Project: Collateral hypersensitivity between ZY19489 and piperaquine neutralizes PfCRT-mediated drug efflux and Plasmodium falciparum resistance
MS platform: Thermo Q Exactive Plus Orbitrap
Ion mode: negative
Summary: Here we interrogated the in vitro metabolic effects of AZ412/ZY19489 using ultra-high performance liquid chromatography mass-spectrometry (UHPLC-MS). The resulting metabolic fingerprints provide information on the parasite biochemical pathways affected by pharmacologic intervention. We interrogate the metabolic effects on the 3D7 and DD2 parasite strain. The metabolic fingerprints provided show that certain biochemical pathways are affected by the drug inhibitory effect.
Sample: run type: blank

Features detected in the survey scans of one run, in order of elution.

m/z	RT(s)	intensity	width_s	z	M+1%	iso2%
441.254	1218	4.7e4	4	-	-	-
413.105	1218	4.1e5	5	1	23	-
484.377	1218	3.9e5	6	1	30	-
405.254	1218	2.2e5	8	-	-	-
422.293	1218	2.1e5	8	1	26	-
332.201	1218	1.2e5	5	-	-	-
343.298	1218	7.1e4	7	-	-	-
470.361	1218	5.2e4	9	-	-	-
743.546	1218	4.8e4	3	-	-	-
571.396	1218	4.6e4	3	-	-	-
321.228	1218	4.5e4	3	-	-	-
412.272	1219	3.9e5	7	1	24	-
405.277	1219	2.4e5	27	1	33	-
257.213	1219	7.8e4	6	-	-	-
388.228	1219	7.1e4	12	-	-	-
407.251	1219	7.0e4	3	-	-	-
612.571	1219	5.8e4	6	-	-	-
385.228	1219	5.6e4	10	-	-	-
419.270	1219	4.6e4	7	-	-	-
349.251	1219	3.9e5	22	1	22	-
277.229	1219	1.6e5	5	-	-	-
449.175	1219	1.3e5	11	-	-	-
359.272	1219	9.2e4	7	-	-	-
268.156	1219	8.5e4	6	-	-	-
459.204	1220	2.6e5	16	1	28	-
390.267	1220	1.5e5	6	-	-	-
330.266	1220	8.8e4	6	-	-	-
434.256	1220	6.9e4	5	-	-	-
442.330	1220	5.8e4	25	-	-	-
386.212	1220	5.3e4	7	-	-	-
286.240	1220	5.0e4	7	-	-	-
334.287	1221	2.3e5	5	-	-	-
430.330	1221	2.1e5	14	-	-	-
426.324	1221	9.6e4	6	-	-	-
446.293	1221	9.0e4	7	-	-	-
505.330	1221	7.3e4	59	-	-	-
436.272	1221	6.6e4	59	-	-	-
469.402	1221	6.1e4	12	-	-	-
534.393	1221	5.9e4	8	-	-	-
390.243	1221	5.2e4	7	-	-	-
